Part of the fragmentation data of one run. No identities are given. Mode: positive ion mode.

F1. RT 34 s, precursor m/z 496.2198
peakList = {398.2411: 12, 414.2161: 100, 496.2180: 12}

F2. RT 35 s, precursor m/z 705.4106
peakList = {318.3041: 9, 319.3045: 9, 330.1602: 9, 330.2298: 2, 330.2984: 2, 376.2580: 6, 377.2611: 12, 378.2652: 8, 414.2106: 100, 415.2188: 4, 425.1284: 4, 425.1476: 6, 426.1438: 6, 427.1362: 12, 453.1681: 3, 705.4142: 49}

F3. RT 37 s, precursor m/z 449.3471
peakList = {74.0977: 13, 133.0656: 1, 297.1383: 1, 298.1317: 1, 298.1499: 1, 302.1869: 1, 330.2252: 1, 366.9668: 1, 376.2602: 11, 432.1980: 1, 432.2302: 1, 449.3509: 100}

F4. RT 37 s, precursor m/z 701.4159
peakList = {326.1636: 10, 376.2606: 100, 701.4189: 83}

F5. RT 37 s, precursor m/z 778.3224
peakList = {364.1208: 100, 376.2715: 3, 402.2475: 2, 402.2744: 3, 414.2124: 5, 415.2224: 4, 453.1718: 96, 605.5421: 2}

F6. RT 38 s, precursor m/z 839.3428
peakList = {425.1378: 29, 453.1697: 100, 463.3657: 27, 464.3702: 32, 839.3433: 21}

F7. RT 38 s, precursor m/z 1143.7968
peakList = {376.2606: 58, 393.2874: 100, 751.5162: 37, 768.5419: 96, 1143.7982: 30}

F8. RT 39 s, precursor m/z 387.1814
peakList = {69.0351: 2, 77.0392: 2, 93.0704: 2, 103.0556: 2, 105.0695: 78, 119.0480: 3, 121.0642: 12, 129.0536: 2, 147.0640: 2, 175.0132: 2, 267.1223: 6, 281.1016: 3, 327.1716: 2, 331.1283: 3, 331.1459: 2, 387.1830: 100}

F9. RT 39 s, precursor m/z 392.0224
peakList = {57.0738: 3, 112.8902: 3, 149.0224: 21, 150.0277: 8, 167.0395: 5, 168.0315: 4, 169.1283: 3, 279.1555: 4, 279.1779: 6, 293.1837: 16, 357.2358: 11, 374.2278: 4, 374.2394: 7, 374.2728: 8, 375.2481: 58, 376.2594: 100, 377.2549: 3, 377.2755: 4}

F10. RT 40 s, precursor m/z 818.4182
peakList = {119.0849: 8, 135.0798: 3, 281.1413: 4, 387.1824: 30, 404.2042: 16, 414.2176: 11, 415.2131: 100, 432.2375: 49, 453.1711: 3, 633.5842: 29, 800.4719: 4, 801.4524: 2, 818.4210: 47}

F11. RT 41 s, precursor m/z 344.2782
peakList = {85.0289: 9, 98.9841: 11, 174.9917: 11, 183.1723: 3, 215.0262: 3, 233.0338: 3, 241.2319: 5, 244.0950: 3, 250.9996: 13, 251.0440: 3, 285.2061: 9, 287.2602: 3, 291.2193: 2, 309.2458: 6, 327.0097: 22, 327.0776: 59, 327.1693: 44, 344.2817: 100}

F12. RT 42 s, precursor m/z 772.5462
peakList = {358.2738: 6, 358.3027: 9, 376.2599: 19, 377.2632: 75, 378.2655: 86, 379.2693: 65, 380.2731: 22, 393.2872: 8, 394.2898: 44, 395.2890: 51, 396.2903: 24, 397.2994: 17, 398.2416: 43, 399.2441: 6, 414.2205: 24, 454.1776: 10, 755.5266: 21, 772.5479: 100}

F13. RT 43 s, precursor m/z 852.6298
peakList = {102.1282: 3, 437.1956: 34, 438.1979: 40, 477.3802: 100, 852.6367: 12}

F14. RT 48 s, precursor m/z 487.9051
peakList = {58.0665: 3, 140.1433: 8, 263.7329: 4, 300.2787: 43, 300.7827: 2, 321.2727: 3, 347.2921: 3, 348.2942: 2, 376.2607: 21, 460.4140: 33, 486.3654: 1, 487.9060: 100}

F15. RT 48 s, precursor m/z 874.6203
peakList = {460.4135: 100, 689.6494: 11, 874.6221: 49}

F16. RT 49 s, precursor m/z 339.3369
peakList = {58.0669: 5, 59.0638: 1, 121.0670: 1, 133.0611: 1, 140.1423: 12, 147.0767: 1, 149.0936: 1, 158.9950: 1, 175.1135: 1, 219.0243: 1, 256.9649: 3, 278.9536: 1, 286.2266: 1, 304.2316: 4, 321.1967: 2, 321.2469: 2, 321.2930: 1, 339.3378: 100}

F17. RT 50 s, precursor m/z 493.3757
peakList = {58.0710: 2, 102.1264: 20, 118.1213: 3, 300.2797: 5, 300.2964: 2, 351.1333: 3, 373.1276: 2, 376.2573: 2, 392.1422: 3, 392.2456: 2, 411.1952: 2, 433.1256: 3, 451.1423: 3, 451.1857: 2, 460.4161: 3, 476.2968: 4, 476.3287: 2, 493.3737: 100}

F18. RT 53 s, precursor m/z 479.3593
peakList = {88.1135: 11, 102.1309: 4, 103.1299: 1, 200.1957: 1, 300.2740: 1, 337.2365: 1, 359.1854: 1, 381.1205: 1, 392.2576: 2, 397.2346: 2, 419.1771: 5, 460.4309: 2, 462.2969: 3, 477.8467: 2, 479.3609: 100}

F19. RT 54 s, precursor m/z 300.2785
peakList = {58.0675: 22, 123.1160: 1, 127.0700: 1, 140.1435: 21, 165.0869: 1, 171.1261: 1, 209.1512: 7, 235.1648: 9, 259.1609: 1, 259.1733: 1, 261.1801: 2, 263.7321: 7, 265.2158: 3, 275.1964: 4, 283.1806: 2, 283.2320: 2, 291.7679: 1, 300.2780: 100}

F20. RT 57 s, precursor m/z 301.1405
peakList = {58.0667: 9, 59.0698: 1, 140.1426: 7, 141.1456: 3, 194.1229: 1, 209.1510: 2, 210.1539: 2, 235.1654: 2, 240.2291: 1, 262.1821: 1, 264.2322: 2, 266.2194: 1, 275.1979: 1, 276.2068: 1, 283.1679: 1, 283.2253: 1, 284.2296: 1, 301.1410: 100}

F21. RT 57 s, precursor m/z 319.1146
peakList = {69.0704: 3, 70.0665: 6, 88.0737: 4, 149.0542: 4, 150.1134: 7, 151.1191: 5, 173.1321: 4, 213.2439: 4, 256.2618: 26, 257.2655: 100, 259.1760: 3, 301.2111: 13, 301.2940: 14, 302.1986: 7, 319.1154: 68}

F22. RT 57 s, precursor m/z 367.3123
peakList = {88.1120: 13, 89.1157: 4, 121.0261: 2, 149.0584: 5, 175.1129: 1, 203.1401: 1, 217.1602: 1, 245.1201: 1, 253.1961: 1, 311.2507: 2, 349.1660: 1, 349.1992: 1, 349.2725: 1, 349.3089: 1, 350.2051: 1, 350.2539: 1, 352.2826: 1, 367.3123: 100}

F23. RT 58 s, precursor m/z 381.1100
peakList = {102.1286: 7, 103.1350: 1, 149.0316: 2, 149.0581: 2, 151.0708: 1, 224.1451: 2, 239.1320: 4, 299.1559: 1, 321.1377: 4, 321.1522: 1, 321.2124: 1, 321.2226: 3, 340.1818: 1, 346.1990: 1, 363.2579: 1, 364.2203: 1, 364.2809: 1, 381.1115: 100}

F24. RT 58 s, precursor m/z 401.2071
peakList = {59.0629: 32, 88.1137: 10, 89.1164: 8, 189.1295: 1, 239.1239: 6, 300.1557: 3, 319.1100: 2, 319.2259: 3, 341.0852: 2, 341.0939: 3, 341.1986: 2, 341.2364: 3, 348.2888: 2, 365.3228: 2, 366.2933: 1, 384.3046: 2, 384.3281: 3, 401.2076: 100}

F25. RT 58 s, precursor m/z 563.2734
peakList = {59.0615: 7, 300.2841: 1, 466.3807: 4, 518.9938: 1, 563.2731: 100}

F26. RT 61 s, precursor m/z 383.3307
peakList = {59.0640: 1, 71.0621: 1, 81.0696: 1, 88.1116: 1, 135.1138: 1, 142.0756: 1, 149.0580: 2, 163.1478: 1, 173.1337: 1, 191.1757: 1, 252.1927: 1, 271.2051: 1, 298.2179: 1, 301.1388: 20, 322.9457: 1, 365.1589: 1, 365.3410: 1, 383.3311: 100}

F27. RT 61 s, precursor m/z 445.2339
peakList = {59.0627: 13, 88.1097: 2, 102.1314: 2, 132.1387: 2, 135.0818: 1, 202.9542: 2, 220.9668: 3, 315.0879: 3, 333.0850: 1, 333.0992: 3, 348.8428: 3, 410.2601: 2, 427.3096: 5, 428.2073: 1, 428.2730: 2, 428.3051: 2, 445.2310: 100}

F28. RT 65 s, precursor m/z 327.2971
peakList = {59.0649: 55, 98.9838: 100, 139.1076: 41, 149.0628: 43, 152.0608: 51, 161.0926: 84, 173.0922: 35, 174.0992: 40, 174.9882: 67, 202.1263: 50, 214.2279: 34, 215.0219: 51, 251.0006: 92, 278.1729: 33, 295.2276: 34, 309.2491: 53, 309.2867: 35, 310.1981: 94}

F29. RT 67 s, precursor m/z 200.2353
peakList = {54.9894: 7, 57.0719: 3, 88.0786: 2, 98.9755: 100, 140.0022: 22, 158.9965: 9, 159.0329: 15, 200.2368: 96}

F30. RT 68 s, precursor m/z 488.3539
peakList = {57.0723: 2, 121.0654: 5, 133.0870: 2, 165.0856: 2, 209.1163: 4, 233.1886: 5, 271.1533: 1, 274.2680: 5, 275.2833: 1, 277.2196: 6, 315.1766: 2, 359.2062: 16, 365.1429: 4, 447.1453: 2, 447.1711: 3, 471.3300: 36, 471.3766: 2, 488.3592: 100}

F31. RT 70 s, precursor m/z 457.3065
peakList = {59.0618: 12, 88.1133: 2, 102.1296: 1, 135.0794: 1, 161.1380: 2, 216.9437: 1, 257.9771: 1, 311.1156: 2, 337.1986: 2, 397.2231: 1, 399.2491: 2, 399.3851: 1, 440.2593: 2, 440.2897: 2, 457.3100: 100}

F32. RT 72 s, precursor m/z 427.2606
peakList = {59.0619: 100, 88.1111: 44, 133.0841: 10, 262.9845: 50, 269.2021: 44, 293.1604: 46, 321.1746: 24, 321.1908: 24, 340.3217: 57, 340.3334: 25, 367.1946: 26, 367.2257: 17, 369.2910: 9, 369.3330: 34, 391.2663: 35, 410.4036: 18}

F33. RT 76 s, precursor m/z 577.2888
peakList = {59.0625: 5, 280.2652: 3, 298.2635: 3, 299.3080: 2, 321.2414: 2, 388.2812: 4, 436.2618: 4, 456.1829: 3, 472.1869: 4, 480.1981: 3, 517.2281: 3, 534.2220: 3, 534.2385: 4, 559.4194: 4, 560.3624: 2, 560.3911: 8, 560.4101: 3, 577.2912: 100}

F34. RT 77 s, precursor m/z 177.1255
peakList = {54.9857: 3, 59.0491: 4, 71.0720: 3, 77.0364: 16, 98.9752: 100, 107.0476: 41, 119.0829: 8, 119.0933: 20, 134.0950: 30, 135.0794: 59, 148.1198: 9, 149.0219: 25, 159.0293: 23}

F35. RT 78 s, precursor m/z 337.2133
peakList = {59.0624: 100, 107.0498: 2, 135.0832: 3, 189.1278: 2, 203.1439: 2, 215.1445: 6, 216.9439: 2, 254.1489: 3, 255.1353: 2, 279.0959: 3, 279.1270: 2, 296.2374: 8, 319.2516: 3, 337.2137: 65}

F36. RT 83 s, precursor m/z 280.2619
peakList = {121.0283: 5, 122.0318: 3, 149.0230: 99, 150.0262: 100, 205.0850: 7, 206.0898: 18}

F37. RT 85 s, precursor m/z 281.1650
peakList = {94.0368: 3, 121.0277: 3, 122.0314: 3, 123.0331: 5, 123.1188: 2, 149.0218: 54, 150.0257: 71, 151.0265: 100, 205.0806: 6, 206.0905: 7, 207.0917: 18, 221.1378: 2, 281.1685: 20}

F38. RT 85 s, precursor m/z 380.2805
peakList = {60.0821: 6, 102.0901: 2, 102.1279: 100, 149.0334: 2, 153.1360: 2, 195.1134: 4, 205.0838: 4, 232.0692: 5, 251.0468: 6, 256.9630: 9, 271.1680: 3, 279.1637: 10, 338.9649: 8, 345.1948: 3, 362.3033: 6, 363.2859: 5, 363.3071: 8, 380.2779: 37}

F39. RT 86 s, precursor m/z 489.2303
peakList = {59.0625: 6, 105.0696: 16, 111.0462: 2, 119.0509: 3, 119.0580: 5, 229.0836: 3, 249.1113: 6, 311.1631: 2, 369.1808: 8, 383.1440: 10, 387.0801: 5, 392.3333: 12, 392.3575: 5, 440.3210: 5, 454.3242: 5, 472.2462: 4, 472.3643: 8, 489.2346: 100}

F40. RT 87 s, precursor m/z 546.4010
peakList = {89.0612: 1, 124.9988: 1, 133.0865: 2, 147.0797: 1, 165.0896: 1, 177.1092: 1, 184.0724: 14, 209.1160: 1, 247.2051: 2, 291.2290: 3, 315.1811: 1, 335.2553: 2, 339.2848: 1, 403.2374: 4, 485.3464: 1, 528.3540: 2, 529.3757: 23, 546.3978: 100}

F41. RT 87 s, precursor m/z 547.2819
peakList = {59.0618: 10, 119.0848: 2, 133.0845: 1, 177.1123: 1, 184.0716: 13, 185.0777: 1, 247.2080: 2, 291.2377: 4, 292.2374: 5, 383.1317: 1, 403.2279: 1, 404.2257: 3, 462.1208: 1, 486.1902: 1, 529.3345: 2, 529.3790: 2, 530.3740: 21, 547.2836: 100}

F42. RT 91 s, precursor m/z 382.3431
peakList = {59.0618: 100, 131.0856: 14, 140.1452: 32, 141.1487: 40, 296.9886: 16, 300.2302: 31, 301.1320: 21, 311.2628: 21, 319.2917: 24, 326.2021: 22, 329.2958: 22, 336.3186: 47, 347.2790: 17, 347.2974: 54, 364.3088: 64, 364.3465: 17, 365.2200: 17, 365.3038: 35}

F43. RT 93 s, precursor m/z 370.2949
peakList = {71.0860: 8, 88.1140: 9, 121.0634: 16, 157.0967: 8, 165.0915: 18, 227.1274: 100, 256.2152: 18, 285.2285: 7, 285.2424: 27, 312.2875: 7, 313.2758: 37, 334.3182: 9, 335.2975: 35, 352.3216: 50, 352.3993: 13, 353.2074: 8, 353.2708: 17, 353.3046: 27}

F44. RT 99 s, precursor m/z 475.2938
peakList = {57.0775: 8, 59.0642: 14, 251.0400: 16, 307.1080: 39, 341.2426: 7, 361.3327: 2, 363.1749: 70, 417.2830: 12, 418.3159: 5, 419.2380: 40, 457.2072: 10, 458.3465: 5, 475.2982: 100}

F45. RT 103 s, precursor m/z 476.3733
peakList = {85.0286: 1, 251.0460: 1, 252.0527: 1, 307.1118: 1, 308.1131: 1, 313.2722: 4, 353.2732: 1, 363.1754: 1, 364.1757: 2, 393.2220: 1, 415.2210: 3, 417.3045: 1, 418.3397: 3, 420.2436: 1, 433.2314: 15, 441.3172: 2, 459.2824: 3, 476.3719: 100}

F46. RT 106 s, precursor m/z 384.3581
peakList = {59.0619: 28, 109.0988: 5, 123.1169: 4, 163.1191: 4, 191.1822: 6, 227.1317: 7, 278.1498: 4, 296.1857: 5, 302.1450: 14, 309.2781: 4, 343.1960: 100, 348.2860: 7, 349.3027: 5, 349.3215: 8, 352.3189: 6, 366.3849: 7, 367.2211: 4, 367.3221: 31}

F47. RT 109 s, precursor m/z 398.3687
peakList = {59.0620: 8, 88.1132: 74, 121.0305: 20, 123.1140: 9, 149.0612: 28, 150.0619: 18, 151.1458: 10, 219.1348: 17, 220.1399: 31, 283.2566: 9, 293.1403: 9, 345.3154: 28, 363.2292: 10, 363.3145: 34, 363.3329: 32, 381.2576: 10, 381.3284: 23, 398.3727: 100}

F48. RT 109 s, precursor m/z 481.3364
peakList = {309.3003: 5, 339.2887: 13, 340.2922: 100, 420.2581: 3, 463.3015: 20}

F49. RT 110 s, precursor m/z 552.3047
peakList = {167.9785: 8, 184.0716: 13, 185.0709: 8, 242.2462: 6, 367.2818: 6, 389.3106: 7, 411.2914: 5, 441.2389: 25, 441.2659: 5, 463.2217: 4, 463.2406: 10, 472.3718: 10, 476.2422: 5, 491.2648: 8, 494.2484: 8, 506.2679: 31, 509.2738: 51, 552.3107: 100}

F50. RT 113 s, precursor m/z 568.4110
peakList = {184.0723: 16, 492.3470: 5, 510.3563: 100, 568.4105: 15}

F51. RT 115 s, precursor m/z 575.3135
peakList = {59.0616: 5, 149.0202: 10, 150.0241: 1, 205.0870: 9, 206.0886: 5, 228.2675: 1, 279.1581: 14, 280.1629: 11, 296.1949: 1, 297.2380: 2, 297.2562: 1, 297.2927: 3, 493.3307: 1, 517.2885: 2, 573.5598: 1, 575.3149: 100}

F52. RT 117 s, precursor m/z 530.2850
peakList = {104.1085: 2, 120.9646: 4, 164.0080: 5, 315.2631: 2, 358.3121: 1, 367.2844: 14, 389.2659: 5, 389.3066: 13, 441.2350: 7, 469.2660: 1, 484.2687: 1, 484.2946: 2, 487.2440: 17, 487.3029: 2, 493.3462: 1, 512.3026: 2, 512.3189: 4, 530.2906: 100}

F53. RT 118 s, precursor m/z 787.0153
peakList = {473.2670: 19, 532.3400: 100, 533.3406: 5, 787.0098: 23}

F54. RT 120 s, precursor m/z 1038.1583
peakList = {104.1078: 5, 184.0703: 5, 510.3558: 60, 511.3518: 10, 511.3694: 13, 524.3596: 8, 529.3224: 6, 531.2975: 5, 532.3240: 6, 532.3422: 12, 533.3267: 4, 548.3113: 10, 784.0020: 11, 784.4984: 4, 954.5521: 6, 1019.7256: 4, 1035.3772: 3, 1038.1605: 100}

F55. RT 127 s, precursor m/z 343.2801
peakList = {59.0617: 4, 88.1135: 28, 101.0599: 4, 105.0338: 5, 111.0425: 4, 129.0554: 4, 163.0746: 11, 256.2634: 4, 284.2654: 9, 298.3103: 8, 301.1458: 12, 302.1449: 100, 325.2744: 19, 325.3304: 4, 325.3696: 7, 326.1631: 12, 326.3110: 29, 327.0779: 5}

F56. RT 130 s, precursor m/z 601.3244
peakList = {59.0629: 1, 71.0613: 12, 133.0842: 1, 258.2892: 1, 267.1955: 1, 301.1318: 2, 301.1588: 1, 302.1553: 1, 415.2599: 1, 416.2542: 4, 532.3282: 1, 539.1922: 2, 541.1654: 1, 541.3099: 1, 565.3597: 1, 583.3378: 1, 601.3289: 100}

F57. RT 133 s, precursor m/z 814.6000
peakList = {284.3314: 100, 814.5931: 35}

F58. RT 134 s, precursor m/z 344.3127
peakList = {98.9838: 6, 123.1187: 3, 152.0601: 3, 174.9904: 5, 215.0237: 7, 233.0332: 5, 251.0012: 3, 268.3030: 4, 291.3034: 5, 303.1511: 7, 309.2586: 8, 326.3571: 4, 327.0114: 10, 327.0783: 100, 327.2033: 3, 327.2725: 11, 327.3257: 5, 344.3106: 61}

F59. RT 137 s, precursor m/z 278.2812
peakList = {79.0628: 3, 97.0666: 4, 98.9770: 11, 115.0783: 5, 116.0546: 6, 121.0238: 4, 148.0203: 4, 149.0240: 100, 158.0105: 22, 158.9966: 6, 205.0867: 31, 218.0328: 4, 232.2051: 4, 243.1216: 3, 243.1314: 10, 261.1335: 5, 261.2395: 3, 278.2834: 12}

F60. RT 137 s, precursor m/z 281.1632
peakList = {121.0297: 4, 122.0315: 5, 123.0312: 2, 149.0230: 59, 150.0253: 80, 151.0283: 100, 197.1165: 2, 205.0861: 6, 206.0924: 6, 207.0927: 16, 264.2473: 3, 281.1656: 24}

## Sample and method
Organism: Mus musculus
Study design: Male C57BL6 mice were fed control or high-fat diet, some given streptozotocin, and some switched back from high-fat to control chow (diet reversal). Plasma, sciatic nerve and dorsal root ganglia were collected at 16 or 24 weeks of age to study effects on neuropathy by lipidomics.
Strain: C57BL/6
Treatment: high-fat diet plus streptozotocin, diet reversed to control
Material: dorsal root ganglia
Time: 24 weeks of age
Data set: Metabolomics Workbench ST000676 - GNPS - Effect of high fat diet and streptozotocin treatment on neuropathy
